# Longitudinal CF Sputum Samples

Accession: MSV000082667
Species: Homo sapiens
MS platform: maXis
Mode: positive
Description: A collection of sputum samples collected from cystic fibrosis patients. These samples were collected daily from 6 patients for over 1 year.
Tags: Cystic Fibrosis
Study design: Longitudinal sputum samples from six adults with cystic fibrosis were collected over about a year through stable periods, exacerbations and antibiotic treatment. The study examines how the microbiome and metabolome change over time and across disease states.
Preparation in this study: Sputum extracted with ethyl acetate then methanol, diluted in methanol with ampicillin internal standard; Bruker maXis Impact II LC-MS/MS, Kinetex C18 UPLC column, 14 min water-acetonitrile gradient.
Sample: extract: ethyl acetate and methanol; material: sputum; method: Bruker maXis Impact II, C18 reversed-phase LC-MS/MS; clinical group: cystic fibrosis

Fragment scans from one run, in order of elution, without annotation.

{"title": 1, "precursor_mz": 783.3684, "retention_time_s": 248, "Mz": [415.2318, 369.1403, 211.1403, 466.1961, 183.1487, 467.1948, 579.2728, 416.2294, 551.2875, 243.1325], "intensity": [1.000, 0.988, 0.490, 0.467, 0.398, 0.302, 0.280, 0.207, 0.205, 0.168]}

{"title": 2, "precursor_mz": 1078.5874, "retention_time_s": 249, "Mz": [641.3580, 762.4136, 642.3644, 1078.5890, 438.2322, 525.2842, 643.3737, 325.1875, 453.2427, 961.5026], "intensity": [1.000, 0.500, 0.344, 0.292, 0.244, 0.181, 0.168, 0.150, 0.144, 0.144]}

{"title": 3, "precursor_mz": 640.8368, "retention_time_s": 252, "Mz": [263.1396, 229.1514, 323.1714, 279.1328, 585.2987, 264.1392, 637.9015, 638.3034, 374.1726, 230.0813], "intensity": [1.000, 0.189, 0.162, 0.139, 0.139, 0.130, 0.117, 0.113, 0.100, 0.097]}

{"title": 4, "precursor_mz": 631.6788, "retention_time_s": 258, "Mz": [631.6807, 229.1555, 120.0793, 173.1283, 147.1110, 486.2632, 278.1517, 86.0932, 324.1914, 433.2309], "intensity": [1.000, 0.271, 0.169, 0.163, 0.147, 0.140, 0.129, 0.124, 0.123, 0.120]}

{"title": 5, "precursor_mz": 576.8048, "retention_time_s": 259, "Mz": [219.1493, 120.0812, 247.1400, 576.8080, 564.3166, 300.1534, 362.2076, 451.2329, 201.1163, 220.1504], "intensity": [1.000, 0.505, 0.413, 0.397, 0.320, 0.184, 0.158, 0.152, 0.149, 0.136]}

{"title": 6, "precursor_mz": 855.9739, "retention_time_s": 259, "Mz": [855.9730, 853.4330, 853.6078, 854.4302, 229.1610, 245.1875, 853.7358, 244.1075, 629.2902, 301.1094], "intensity": [1.000, 0.124, 0.102, 0.087, 0.086, 0.073, 0.071, 0.070, 0.069, 0.067]}

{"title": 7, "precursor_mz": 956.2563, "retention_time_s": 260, "Mz": [729.3875, 876.4603, 730.3967, 116.0685, 614.3311, 731.4010, 458.2412, 877.4669, 885.4625, 742.3718], "intensity": [1.000, 0.336, 0.297, 0.272, 0.187, 0.180, 0.175, 0.165, 0.163, 0.162]}

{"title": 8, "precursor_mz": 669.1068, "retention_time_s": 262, "Mz": [217.1182, 171.1139, 229.1181, 611.4256, 266.1531, 288.1507, 143.1209, 175.0688, 183.1508, 284.1934], "intensity": [1.000, 0.446, 0.289, 0.282, 0.269, 0.257, 0.237, 0.233, 0.224, 0.189]}

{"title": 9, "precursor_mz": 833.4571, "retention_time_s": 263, "Mz": [215.1360, 665.3627, 584.8194, 665.8622, 585.3177, 831.4333, 614.3489, 486.2532, 615.3463, 833.4607], "intensity": [1.000, 0.707, 0.587, 0.451, 0.405, 0.376, 0.345, 0.333, 0.321, 0.309]}

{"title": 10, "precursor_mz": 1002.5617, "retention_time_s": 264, "Mz": [1002.5604, 782.4161, 800.4290, 913.5119, 373.1853, 669.3391, 517.2922, 914.5167, 783.4160, 630.3786], "intensity": [1.000, 0.415, 0.312, 0.293, 0.222, 0.201, 0.178, 0.169, 0.157, 0.150]}

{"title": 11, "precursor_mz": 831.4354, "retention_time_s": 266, "Mz": [831.4301, 500.2762, 823.1674, 711.2363, 712.0134, 614.8423, 774.3696, 155.0818, 570.2890, 829.4316], "intensity": [1.000, 0.154, 0.131, 0.118, 0.117, 0.112, 0.112, 0.111, 0.111, 0.111]}

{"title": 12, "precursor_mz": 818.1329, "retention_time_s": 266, "Mz": [187.1407, 818.1209, 120.0810, 557.3218, 747.0945, 815.4962, 743.3708, 684.3863, 263.1396, 660.3470], "intensity": [1.000, 0.981, 0.593, 0.505, 0.407, 0.369, 0.357, 0.345, 0.338, 0.329]}

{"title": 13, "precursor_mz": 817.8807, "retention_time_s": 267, "Mz": [817.8887, 187.1408, 813.8778, 813.3916, 684.3947, 814.2563, 776.6171, 120.0812, 263.0215, 814.1434], "intensity": [1.000, 0.580, 0.407, 0.371, 0.367, 0.355, 0.342, 0.331, 0.320, 0.305]}

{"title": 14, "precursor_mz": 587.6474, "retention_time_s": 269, "Mz": [329.1524, 397.2025, 276.1355, 587.6409, 169.0976, 214.1174, 165.0998, 127.0898, 414.2354, 197.0931], "intensity": [1.000, 0.847, 0.780, 0.728, 0.714, 0.682, 0.590, 0.551, 0.474, 0.458]}

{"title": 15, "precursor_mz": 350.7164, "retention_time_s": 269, "Mz": [201.1230, 160.0414, 229.1186, 114.0363, 106.0659, 118.0881, 201.0650, 86.0973, 164.0671, 259.0696], "intensity": [1.000, 0.985, 0.667, 0.535, 0.425, 0.221, 0.191, 0.173, 0.159, 0.149]}

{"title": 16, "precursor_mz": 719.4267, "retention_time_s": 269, "Mz": [571.3256, 359.1750, 717.4070, 472.2563, 719.4249, 717.7437, 358.2131, 246.0905, 572.3326, 471.2997], "intensity": [1.000, 0.804, 0.785, 0.780, 0.659, 0.633, 0.575, 0.572, 0.307, 0.278]}

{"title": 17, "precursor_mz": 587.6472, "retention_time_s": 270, "Mz": [329.1437, 397.2046, 263.1353, 517.3096, 518.3167, 480.2560, 508.7643, 230.0770, 587.6479, 169.0955], "intensity": [1.000, 0.766, 0.629, 0.562, 0.508, 0.461, 0.397, 0.393, 0.389, 0.385]}

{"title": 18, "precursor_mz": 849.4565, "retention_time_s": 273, "Mz": [849.4586, 574.2881, 725.9011, 846.9303, 807.9997, 475.2482, 791.4312, 846.4378, 847.4626, 816.4789], "intensity": [1.000, 0.267, 0.175, 0.153, 0.147, 0.146, 0.143, 0.126, 0.124, 0.112]}

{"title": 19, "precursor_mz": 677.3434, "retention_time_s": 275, "Mz": [677.3442, 120.0810, 349.1508, 564.3092, 331.1412, 202.0819, 174.0870, 448.2198, 668.8442, 288.2043], "intensity": [1.000, 0.967, 0.963, 0.678, 0.465, 0.356, 0.335, 0.321, 0.257, 0.252]}

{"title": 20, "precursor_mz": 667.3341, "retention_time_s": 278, "Mz": [173.1278, 443.2483, 201.1219, 428.2873, 591.3546, 213.0854, 231.1697, 659.3723, 229.1559, 444.2527], "intensity": [1.000, 0.512, 0.354, 0.294, 0.254, 0.230, 0.216, 0.198, 0.183, 0.180]}

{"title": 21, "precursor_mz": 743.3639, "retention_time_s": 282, "Mz": [743.3642, 564.3134, 246.0927, 333.1211, 579.2598, 677.8240, 734.3577, 288.2064, 462.1824, 417.2441], "intensity": [1.000, 0.339, 0.264, 0.208, 0.202, 0.146, 0.138, 0.135, 0.134, 0.131]}

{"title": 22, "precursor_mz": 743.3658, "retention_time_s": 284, "Mz": [743.3681, 333.1218, 246.0909, 564.3126, 462.1765, 565.3088, 288.2013, 161.0903, 361.1756, 680.6025], "intensity": [1.000, 0.335, 0.307, 0.228, 0.185, 0.183, 0.159, 0.101, 0.091, 0.091]}

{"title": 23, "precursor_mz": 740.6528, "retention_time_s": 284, "Mz": [246.0913, 104.0551, 722.7288, 143.0838, 564.3186, 733.8533, 677.3248, 659.4109, 560.3593, 734.8657], "intensity": [1.000, 0.980, 0.718, 0.699, 0.664, 0.589, 0.569, 0.531, 0.524, 0.495]}

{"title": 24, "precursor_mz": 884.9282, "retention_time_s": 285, "Mz": [884.9335, 797.3889, 86.0963, 349.1470, 796.8850, 431.2348, 882.6851, 172.0838, 832.4077, 207.1073], "intensity": [1.000, 0.384, 0.149, 0.140, 0.136, 0.133, 0.110, 0.109, 0.107, 0.092]}

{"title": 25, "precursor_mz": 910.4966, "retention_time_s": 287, "Mz": [682.3493, 229.1539, 486.2340, 169.1345, 425.2677, 458.2406, 583.2861, 654.3528, 683.3568, 487.2368], "intensity": [1.000, 0.929, 0.733, 0.645, 0.544, 0.329, 0.295, 0.263, 0.248, 0.201]}

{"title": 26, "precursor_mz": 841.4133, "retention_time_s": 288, "Mz": [841.4198, 349.1491, 347.1514, 276.1203, 796.8923, 201.0927, 348.1591, 790.3681, 797.8834, 677.3062], "intensity": [1.000, 0.365, 0.304, 0.276, 0.270, 0.248, 0.192, 0.186, 0.180, 0.159]}

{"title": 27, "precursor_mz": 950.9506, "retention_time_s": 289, "Mz": [950.9483, 896.4780, 862.4156, 932.7531, 829.9644, 949.0702, 872.0240, 898.9066, 567.0505, 457.2821], "intensity": [1.000, 0.138, 0.126, 0.117, 0.105, 0.097, 0.089, 0.089, 0.086, 0.086]}

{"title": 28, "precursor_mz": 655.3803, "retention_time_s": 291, "Mz": [359.1749, 442.2636, 571.3240, 472.2569, 246.0887, 325.1877, 212.1037, 458.2447, 440.2858, 509.2715], "intensity": [1.000, 0.877, 0.860, 0.732, 0.559, 0.351, 0.326, 0.267, 0.251, 0.231]}

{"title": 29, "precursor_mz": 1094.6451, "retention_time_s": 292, "Mz": [1094.6467, 866.4935, 229.1527, 439.2875, 497.3093, 496.3138, 867.5150, 666.4009, 628.3672, 366.1415], "intensity": [1.000, 0.279, 0.218, 0.182, 0.126, 0.123, 0.120, 0.101, 0.087, 0.084]}

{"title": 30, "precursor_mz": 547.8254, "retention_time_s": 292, "Mz": [229.1534, 303.1768, 137.0575, 173.1279, 202.1252, 408.6847, 226.1288, 201.1216, 162.0931, 211.1521], "intensity": [1.000, 0.119, 0.118, 0.116, 0.111, 0.103, 0.097, 0.096, 0.095, 0.095]}

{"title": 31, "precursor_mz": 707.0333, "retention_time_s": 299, "Mz": [229.1562, 184.0737, 243.1401, 244.1310, 637.8654, 345.1549, 374.2259, 573.8265, 230.1550, 170.0915], "intensity": [1.000, 0.415, 0.391, 0.250, 0.227, 0.219, 0.176, 0.171, 0.166, 0.164]}

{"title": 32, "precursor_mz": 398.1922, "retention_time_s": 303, "Mz": [219.1736, 220.1799, 202.1099, 110.0704, 203.1393, 120.0820, 255.9979, 116.0178, 294.1713, 204.1468], "intensity": [1.000, 0.508, 0.208, 0.132, 0.113, 0.107, 0.103, 0.102, 0.094, 0.090]}

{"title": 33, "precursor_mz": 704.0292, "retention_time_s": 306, "Mz": [184.0729, 120.0812, 349.1501, 202.0813, 174.0889, 704.0374, 698.3556, 331.1346, 611.7937, 660.8558], "intensity": [1.000, 0.854, 0.650, 0.649, 0.554, 0.383, 0.341, 0.303, 0.292, 0.280]}

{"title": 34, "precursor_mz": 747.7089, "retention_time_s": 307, "Mz": [747.7022, 333.1265, 246.0890, 741.7201, 742.0286, 435.1719, 605.5586, 742.7052, 201.0688, 579.2607], "intensity": [1.000, 0.512, 0.401, 0.198, 0.164, 0.153, 0.153, 0.151, 0.135, 0.134]}

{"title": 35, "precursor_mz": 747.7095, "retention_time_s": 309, "Mz": [747.7094, 246.0910, 333.1213, 104.0530, 742.3630, 703.3798, 741.7003, 579.2572, 741.3741, 717.3981], "intensity": [1.000, 0.524, 0.231, 0.193, 0.160, 0.160, 0.152, 0.149, 0.146, 0.141]}

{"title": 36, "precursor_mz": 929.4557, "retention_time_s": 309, "Mz": [929.4550, 564.3034, 693.3691, 596.3824, 564.3432, 894.7568, 927.2592, 754.3339, 926.9745, 255.1854], "intensity": [1.000, 0.215, 0.133, 0.131, 0.125, 0.123, 0.114, 0.111, 0.110, 0.109]}

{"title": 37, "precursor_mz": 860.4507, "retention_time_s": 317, "Mz": [381.1772, 494.2600, 851.9614, 778.4134, 860.4533, 216.0997, 851.4510, 777.9004, 670.3546, 613.8221], "intensity": [1.000, 0.499, 0.484, 0.473, 0.469, 0.390, 0.345, 0.332, 0.307, 0.295]}

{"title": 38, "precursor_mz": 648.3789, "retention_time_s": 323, "Mz": [229.1544, 598.3544, 315.1696, 640.3680, 230.1626, 623.3380, 357.1680, 278.1133, 428.2522, 639.8715], "intensity": [1.000, 0.141, 0.108, 0.097, 0.093, 0.080, 0.078, 0.076, 0.072, 0.070]}

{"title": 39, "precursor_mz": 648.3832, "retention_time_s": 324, "Mz": [229.1536, 202.0801, 570.3467, 230.1541, 470.2679, 536.3362, 566.2358, 582.0391, 217.1341, 104.0516], "intensity": [1.000, 0.166, 0.103, 0.087, 0.079, 0.069, 0.069, 0.068, 0.067, 0.066]}

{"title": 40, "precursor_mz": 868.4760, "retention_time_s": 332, "Mz": [260.1077, 373.1899, 345.1952, 203.0872, 866.7532, 866.1140, 86.0990, 804.4355, 607.5535, 865.6436], "intensity": [1.000, 0.880, 0.671, 0.571, 0.353, 0.293, 0.286, 0.276, 0.261, 0.235]}

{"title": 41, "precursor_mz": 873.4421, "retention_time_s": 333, "Mz": [871.7743, 871.4348, 373.1903, 345.1930, 203.0901, 804.4149, 504.2380, 804.0791, 175.0894, 260.1027], "intensity": [1.000, 0.581, 0.172, 0.098, 0.081, 0.074, 0.066, 0.050, 0.048, 0.046]}

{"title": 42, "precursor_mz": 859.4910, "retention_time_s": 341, "Mz": [358.1700, 359.1796, 520.5159, 244.1713, 138.0549, 692.4927, 839.8516, 603.5291, 650.3573, 326.1745], "intensity": [1.000, 0.170, 0.150, 0.094, 0.092, 0.092, 0.091, 0.090, 0.089, 0.086]}

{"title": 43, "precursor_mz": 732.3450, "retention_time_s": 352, "Mz": [339.2867, 589.5540, 659.3160, 184.0719, 340.2938, 337.2730, 104.0525, 512.2382, 338.2819, 392.2901], "intensity": [1.000, 0.471, 0.400, 0.378, 0.348, 0.294, 0.255, 0.198, 0.188, 0.185]}

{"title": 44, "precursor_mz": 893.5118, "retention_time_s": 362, "Mz": [229.1526, 631.5534, 629.5506, 691.8975, 230.1585, 868.5037, 793.4399, 848.9744, 216.1019, 339.2887], "intensity": [1.000, 0.167, 0.151, 0.127, 0.121, 0.113, 0.084, 0.083, 0.079, 0.079]}

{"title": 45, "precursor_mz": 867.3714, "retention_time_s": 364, "Mz": [453.1656, 454.1693, 437.1923, 455.1657, 605.5554, 438.1951, 455.2561, 137.0559, 521.5152, 604.5445], "intensity": [1.000, 0.333, 0.192, 0.091, 0.065, 0.057, 0.039, 0.036, 0.035, 0.034]}

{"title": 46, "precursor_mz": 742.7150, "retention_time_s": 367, "Mz": [605.5494, 437.1909, 184.0707, 603.5329, 438.1952, 604.5352, 439.1942, 337.2767, 415.2093, 339.2848], "intensity": [1.000, 0.965, 0.563, 0.499, 0.266, 0.258, 0.144, 0.137, 0.137, 0.124]}

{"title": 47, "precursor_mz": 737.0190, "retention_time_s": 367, "Mz": [437.1909, 184.0731, 734.5676, 438.2003, 185.0761, 415.2092, 553.6864, 88.0421, 734.9372, 453.1704], "intensity": [1.000, 0.284, 0.160, 0.150, 0.102, 0.096, 0.095, 0.070, 0.069, 0.068]}

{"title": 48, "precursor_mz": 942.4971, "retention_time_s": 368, "Mz": [366.1365, 657.2333, 520.5065, 204.0894, 462.3440, 525.2715, 292.1013, 524.2950, 658.2280, 531.2505], "intensity": [1.000, 0.574, 0.323, 0.293, 0.207, 0.191, 0.187, 0.187, 0.185, 0.178]}

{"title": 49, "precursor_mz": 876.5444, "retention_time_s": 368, "Mz": [462.3428, 282.2777, 444.3277, 187.1439, 264.2692, 343.1962, 463.3357, 437.1912, 283.2821, 215.1390], "intensity": [1.000, 0.561, 0.394, 0.352, 0.270, 0.247, 0.233, 0.225, 0.203, 0.176]}

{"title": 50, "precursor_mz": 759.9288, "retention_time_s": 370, "Mz": [274.0909, 184.0745, 204.0844, 366.1385, 520.5089, 577.5154, 415.2086, 437.1857, 264.2659, 521.5129], "intensity": [1.000, 0.808, 0.622, 0.589, 0.440, 0.281, 0.262, 0.255, 0.237, 0.229]}

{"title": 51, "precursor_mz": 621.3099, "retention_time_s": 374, "Mz": [361.2694, 249.1566, 362.2736, 277.1535, 138.0537, 136.0804, 619.2927, 363.2723, 437.2465, 112.0759], "intensity": [1.000, 0.261, 0.232, 0.161, 0.148, 0.138, 0.138, 0.127, 0.113, 0.112]}

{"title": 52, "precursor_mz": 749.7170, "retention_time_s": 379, "Mz": [361.2728, 605.5500, 606.5510, 392.2914, 362.2747, 249.1567, 607.5499, 611.5363, 184.0721, 277.1553], "intensity": [1.000, 0.987, 0.704, 0.303, 0.193, 0.151, 0.140, 0.132, 0.128, 0.121]}

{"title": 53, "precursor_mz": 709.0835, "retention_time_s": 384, "Mz": [184.0731, 706.5735, 185.0735, 186.0773, 709.0881, 268.2263, 705.5758, 297.1224, 566.5687, 707.5439], "intensity": [1.000, 0.286, 0.143, 0.121, 0.080, 0.079, 0.078, 0.077, 0.074, 0.071]}

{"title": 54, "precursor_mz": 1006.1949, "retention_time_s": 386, "Mz": [283.1289, 414.1650, 136.0749, 415.1750, 513.2346, 284.1333, 1004.5140, 1004.2072, 867.1404, 964.8344], "intensity": [1.000, 0.607, 0.429, 0.310, 0.278, 0.169, 0.166, 0.165, 0.160, 0.151]}

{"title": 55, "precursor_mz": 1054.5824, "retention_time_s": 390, "Mz": [358.1715, 359.1717, 471.2833, 605.5522, 471.2563, 550.5390, 909.9321, 472.2614, 584.3540, 725.5580], "intensity": [1.000, 0.095, 0.069, 0.068, 0.063, 0.057, 0.053, 0.051, 0.047, 0.047]}

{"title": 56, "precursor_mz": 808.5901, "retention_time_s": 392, "Mz": [184.0726, 207.9979, 361.2771, 337.2761, 389.3138, 339.2861, 529.2244, 390.1697, 627.5278, 606.5520], "intensity": [1.000, 0.427, 0.217, 0.178, 0.112, 0.082, 0.076, 0.075, 0.075, 0.072]}

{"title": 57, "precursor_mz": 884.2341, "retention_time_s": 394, "Mz": [627.5345, 628.5387, 605.5447, 358.1718, 184.0731, 341.3020, 604.5321, 104.1080, 283.0175, 341.1472], "intensity": [1.000, 0.312, 0.212, 0.174, 0.131, 0.125, 0.081, 0.073, 0.071, 0.070]}

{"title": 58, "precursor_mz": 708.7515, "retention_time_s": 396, "Mz": [184.0726, 185.0751, 706.5499, 186.0769, 705.5788, 708.7411, 518.2541], "intensity": [1.000, 0.184, 0.164, 0.105, 0.059, 0.039, 0.038]}

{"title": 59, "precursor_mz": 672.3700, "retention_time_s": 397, "Mz": [184.0735, 264.2715, 138.0539, 339.2889, 265.2716, 204.0856, 630.6172, 268.1225, 252.2693, 162.0731], "intensity": [1.000, 0.901, 0.511, 0.453, 0.301, 0.183, 0.144, 0.141, 0.140, 0.133]}

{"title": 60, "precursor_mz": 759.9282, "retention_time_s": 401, "Mz": [184.0726, 274.0912, 366.1372, 204.0858, 520.5082, 292.1009, 339.2884, 337.2737, 168.0644, 577.5114], "intensity": [1.000, 0.713, 0.542, 0.384, 0.339, 0.300, 0.219, 0.205, 0.184, 0.152]}

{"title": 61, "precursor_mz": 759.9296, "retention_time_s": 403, "Mz": [184.0723, 274.0926, 366.1408, 520.5041, 292.1009, 204.0849, 339.2855, 521.5045, 657.2396, 168.0660], "intensity": [1.000, 0.513, 0.399, 0.252, 0.234, 0.224, 0.147, 0.111, 0.106, 0.092]}

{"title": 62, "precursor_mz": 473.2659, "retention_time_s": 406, "Mz": [433.2314, 313.2753, 415.2208, 142.0543, 107.0887, 429.2283, 86.0584, 310.1179, 271.2116, 140.0659], "intensity": [1.000, 0.206, 0.067, 0.056, 0.054, 0.053, 0.049, 0.049, 0.046, 0.046]}

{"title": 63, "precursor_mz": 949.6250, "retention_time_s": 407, "Mz": [496.3388, 497.3391, 518.3212, 519.3203, 498.3417, 104.1066, 184.0726], "intensity": [1.000, 0.272, 0.131, 0.064, 0.061, 0.054, 0.038]}

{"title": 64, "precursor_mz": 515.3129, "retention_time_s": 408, "Mz": [459.2473, 104.1073, 313.2762, 515.3094, 146.9811, 460.2488, 478.3277, 240.0999, 485.7714], "intensity": [1.000, 0.217, 0.105, 0.097, 0.091, 0.060, 0.050, 0.042, 0.036]}

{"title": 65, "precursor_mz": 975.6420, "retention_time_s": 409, "Mz": [496.3379, 630.6157, 631.6194, 497.3433, 264.2692, 954.7219, 612.6066, 498.3481, 628.6096, 339.2876], "intensity": [1.000, 0.412, 0.263, 0.215, 0.191, 0.089, 0.062, 0.060, 0.060, 0.059]}

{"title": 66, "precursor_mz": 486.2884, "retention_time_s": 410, "Mz": [313.2724, 314.2788, 155.0122, 98.9841, 173.0167, 123.1196, 315.2819, 264.2635], "intensity": [1.000, 0.266, 0.119, 0.117, 0.061, 0.036, 0.031, 0.030]}

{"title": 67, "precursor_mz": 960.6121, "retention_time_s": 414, "Mz": [480.3070, 339.2894, 481.3106, 462.2967, 340.2917, 482.3585, 463.2999, 482.3108, 419.2548], "intensity": [1.000, 0.335, 0.298, 0.201, 0.084, 0.082, 0.063, 0.044, 0.033]}

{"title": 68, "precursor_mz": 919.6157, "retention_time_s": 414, "Mz": [480.3038, 440.3121, 481.3097, 339.2864, 441.3229, 422.3023, 462.2994, 482.3608, 483.3710, 340.2914], "intensity": [1.000, 0.927, 0.351, 0.304, 0.296, 0.215, 0.199, 0.194, 0.114, 0.102]}

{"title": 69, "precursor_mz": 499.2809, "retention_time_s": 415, "Mz": [459.2483, 184.0740, 441.2355, 475.2157, 339.2903, 476.2239, 482.3536, 104.1060, 460.2538, 497.3319], "intensity": [1.000, 0.273, 0.255, 0.237, 0.167, 0.115, 0.087, 0.082, 0.076, 0.067]}

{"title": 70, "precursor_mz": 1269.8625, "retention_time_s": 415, "Mz": [480.3065, 481.3090, 605.5474, 790.5542, 339.2906, 482.3545, 462.3005, 791.5599, 502.2838, 522.3533], "intensity": [1.000, 0.250, 0.178, 0.115, 0.111, 0.106, 0.072, 0.068, 0.059, 0.054]}

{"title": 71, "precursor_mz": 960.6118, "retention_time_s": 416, "Mz": [482.3590, 480.3058, 522.3541, 339.2880, 481.3096, 483.3610, 523.3568, 462.2957, 340.2880, 482.3072], "intensity": [1.000, 0.964, 0.644, 0.279, 0.273, 0.201, 0.190, 0.185, 0.079, 0.066]}

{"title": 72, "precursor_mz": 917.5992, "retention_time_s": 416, "Mz": [482.3586, 480.3066, 438.2962, 339.2884, 462.2960, 481.3117, 483.3611, 439.2997, 544.3338, 340.2903], "intensity": [1.000, 0.944, 0.508, 0.468, 0.275, 0.206, 0.188, 0.104, 0.102, 0.102]}

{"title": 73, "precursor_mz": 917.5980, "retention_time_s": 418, "Mz": [480.3408, 482.3590, 438.2956, 339.2891, 522.3510, 545.3449, 544.3340, 485.2671, 481.3112, 482.2591], "intensity": [1.000, 0.798, 0.545, 0.211, 0.177, 0.172, 0.129, 0.128, 0.124, 0.117]}

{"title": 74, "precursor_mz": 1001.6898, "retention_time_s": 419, "Mz": [522.3543, 523.3533, 480.3435, 481.3435, 482.3494, 1001.6883, 274.0876, 366.1351, 184.0730, 545.3347], "intensity": [1.000, 0.474, 0.293, 0.180, 0.148, 0.144, 0.131, 0.094, 0.083, 0.074]}

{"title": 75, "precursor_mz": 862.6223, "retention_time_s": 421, "Mz": [520.5032, 264.2676, 603.5339, 184.0696, 605.5498, 604.5300, 521.5106, 502.4931, 265.2686, 490.4985], "intensity": [1.000, 0.673, 0.606, 0.397, 0.317, 0.296, 0.225, 0.191, 0.185, 0.127]}

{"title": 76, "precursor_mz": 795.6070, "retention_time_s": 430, "Mz": [184.0728, 606.5506, 607.5560, 605.5490, 795.6136, 608.5566, 185.0747, 267.2685, 656.5599], "intensity": [1.000, 0.358, 0.231, 0.077, 0.074, 0.068, 0.041, 0.039, 0.032]}

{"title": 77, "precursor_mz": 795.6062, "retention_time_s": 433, "Mz": [184.0729, 606.5516, 607.5539, 605.5469, 185.0752, 608.5630], "intensity": [1.000, 0.382, 0.220, 0.067, 0.060, 0.053]}

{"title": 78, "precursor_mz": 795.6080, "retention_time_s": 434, "Mz": [184.0731, 606.5540, 607.5543, 185.0795, 605.5468, 608.5590, 267.2717, 655.5623], "intensity": [1.000, 0.434, 0.237, 0.089, 0.071, 0.065, 0.043, 0.031]}

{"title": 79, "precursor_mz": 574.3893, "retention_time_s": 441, "Mz": [184.0732, 574.3902, 104.1094, 99.0476, 341.1197, 82.0643, 376.2741, 417.4450, 138.1285, 95.0862], "intensity": [1.000, 0.302, 0.168, 0.082, 0.082, 0.072, 0.071, 0.066, 0.063, 0.062]}

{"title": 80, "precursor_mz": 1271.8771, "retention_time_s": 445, "Mz": [482.3224, 483.3242, 605.5527, 788.6102, 790.5636, 484.3301, 786.5939, 464.3148, 787.5927, 791.5588], "intensity": [1.000, 0.174, 0.141, 0.112, 0.106, 0.104, 0.103, 0.091, 0.067, 0.067]}

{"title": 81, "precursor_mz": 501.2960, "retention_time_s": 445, "Mz": [461.2631, 443.2526, 341.3036, 462.2672, 195.0046, 342.3080, 363.2855, 495.2388, 477.2279], "intensity": [1.000, 0.172, 0.144, 0.063, 0.061, 0.058, 0.053, 0.043, 0.035]}

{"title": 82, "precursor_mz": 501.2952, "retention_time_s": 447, "Mz": [461.2605, 443.2518, 341.3031, 203.1779, 195.0025, 462.2626, 105.0670, 164.0095, 362.2795, 495.2419], "intensity": [1.000, 0.204, 0.112, 0.101, 0.093, 0.090, 0.071, 0.059, 0.056, 0.052]}

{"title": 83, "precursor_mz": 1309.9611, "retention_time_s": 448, "Mz": [524.3669, 525.3702, 1309.9602, 366.1369, 546.3403, 786.6038, 782.6049, 546.3821, 732.5559, 544.3266], "intensity": [1.000, 0.277, 0.215, 0.139, 0.069, 0.066, 0.062, 0.059, 0.053, 0.051]}

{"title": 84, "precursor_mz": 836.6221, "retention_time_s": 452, "Mz": [184.0716, 577.5209, 651.5255, 361.2752, 836.6187, 185.0779, 389.3011, 186.0718, 578.5167, 652.5327], "intensity": [1.000, 0.149, 0.121, 0.085, 0.078, 0.063, 0.053, 0.051, 0.046, 0.045]}

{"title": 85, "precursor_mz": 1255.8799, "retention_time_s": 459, "Mz": [466.3268, 605.5494, 467.3328, 790.5558, 786.5986, 606.5502, 184.0725, 787.6021, 791.5617, 603.5365], "intensity": [1.000, 0.350, 0.257, 0.252, 0.202, 0.179, 0.165, 0.160, 0.153, 0.101]}

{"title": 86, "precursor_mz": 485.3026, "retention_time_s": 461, "Mz": [445.2664, 341.2974, 366.2986, 427.2771, 294.3203, 132.0864, 176.9707, 446.2849, 187.0337, 369.1760], "intensity": [1.000, 0.173, 0.080, 0.076, 0.074, 0.066, 0.065, 0.065, 0.063, 0.063]}

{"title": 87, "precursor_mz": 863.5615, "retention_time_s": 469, "Mz": [603.5329, 604.5372, 184.0751, 606.5521, 605.5522, 520.5097, 264.2724, 264.2366, 521.5170, 267.2693], "intensity": [1.000, 0.387, 0.327, 0.280, 0.265, 0.234, 0.168, 0.142, 0.120, 0.113]}

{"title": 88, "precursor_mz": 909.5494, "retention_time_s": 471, "Mz": [184.0731, 283.0191, 909.5461, 627.5206, 629.5636, 652.5463, 907.5335, 160.1073, 632.5734, 184.1139], "intensity": [1.000, 0.658, 0.267, 0.164, 0.131, 0.116, 0.103, 0.088, 0.086, 0.085]}

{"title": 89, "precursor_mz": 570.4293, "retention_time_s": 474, "Mz": [237.1596, 181.0979, 385.2120, 329.1501, 441.2721, 238.1627, 293.2213, 219.1737, 163.1103, 386.2114], "intensity": [1.000, 0.550, 0.529, 0.446, 0.353, 0.223, 0.143, 0.118, 0.116, 0.089]}

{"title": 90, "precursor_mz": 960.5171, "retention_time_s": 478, "Mz": [237.1228, 683.3090, 120.0840, 684.3181, 955.5327, 890.4958, 890.9833, 504.1866, 466.2026, 546.2642], "intensity": [1.000, 0.218, 0.215, 0.202, 0.195, 0.186, 0.164, 0.163, 0.149, 0.135]}

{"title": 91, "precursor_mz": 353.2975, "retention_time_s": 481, "Mz": [184.0725, 264.2667, 125.0011, 95.0972, 185.0715, 266.2732, 262.1795, 262.2557, 98.9888, 296.1148], "intensity": [1.000, 0.418, 0.141, 0.109, 0.080, 0.074, 0.074, 0.074, 0.073, 0.066]}

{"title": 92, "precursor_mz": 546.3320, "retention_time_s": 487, "Mz": [375.1700, 319.1139, 431.2332, 376.1763, 263.0443, 432.2319, 264.0529, 320.1176, 487.3004, 184.0714], "intensity": [1.000, 0.304, 0.246, 0.210, 0.095, 0.076, 0.067, 0.065, 0.062, 0.047]}

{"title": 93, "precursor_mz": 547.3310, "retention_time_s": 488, "Mz": [375.1712, 319.1061, 376.1698, 431.2331, 432.2356, 263.0438, 184.0709, 488.3040, 487.2921, 320.1149], "intensity": [1.000, 0.288, 0.224, 0.137, 0.082, 0.075, 0.066, 0.045, 0.044, 0.035]}

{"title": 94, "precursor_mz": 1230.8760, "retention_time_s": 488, "Mz": [744.5898, 745.5948, 746.6023, 184.0700, 605.5523, 366.1301, 204.0855, 748.6183, 786.6042, 770.6089], "intensity": [1.000, 0.455, 0.345, 0.163, 0.144, 0.118, 0.101, 0.098, 0.081, 0.079]}

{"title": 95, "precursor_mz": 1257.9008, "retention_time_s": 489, "Mz": [770.6040, 771.6025, 184.0710, 768.5782, 772.6158, 767.5695, 769.5952, 766.5810, 718.5710, 773.6249], "intensity": [1.000, 0.370, 0.284, 0.199, 0.138, 0.135, 0.106, 0.055, 0.051, 0.050]}

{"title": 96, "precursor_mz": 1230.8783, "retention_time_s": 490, "Mz": [744.5886, 745.5956, 184.0713, 746.5984, 366.1399, 792.5822, 742.5742, 747.5684, 367.1383, 605.5455], "intensity": [1.000, 0.368, 0.285, 0.172, 0.090, 0.065, 0.060, 0.055, 0.051, 0.047]}

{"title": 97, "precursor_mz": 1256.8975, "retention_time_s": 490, "Mz": [770.6031, 771.6039, 184.0715, 766.5626, 772.6191, 768.5912, 744.5834, 767.5734, 773.6204, 786.6060], "intensity": [1.000, 0.509, 0.339, 0.201, 0.175, 0.165, 0.162, 0.127, 0.112, 0.070]}

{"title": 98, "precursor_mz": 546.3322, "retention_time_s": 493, "Mz": [375.1716, 319.1082, 431.2327, 376.1774, 487.2928, 432.2357, 372.3580, 263.0459, 488.3037, 190.9676], "intensity": [1.000, 0.375, 0.316, 0.217, 0.156, 0.140, 0.113, 0.081, 0.041, 0.032]}

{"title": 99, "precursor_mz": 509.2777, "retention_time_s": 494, "Mz": [509.2795, 453.2211, 369.3370, 121.0667, 277.1789, 153.0519, 209.0877, 163.0880, 321.1116, 445.2659], "intensity": [1.000, 0.113, 0.062, 0.037, 0.033, 0.030, 0.029, 0.027, 0.024, 0.024]}

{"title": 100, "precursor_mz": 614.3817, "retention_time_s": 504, "Mz": [138.0556, 264.2698, 520.5077, 168.0648, 366.1422, 204.0852, 502.4930, 186.0728, 612.4272, 521.5110], "intensity": [1.000, 0.451, 0.376, 0.303, 0.241, 0.213, 0.180, 0.168, 0.103, 0.102]}
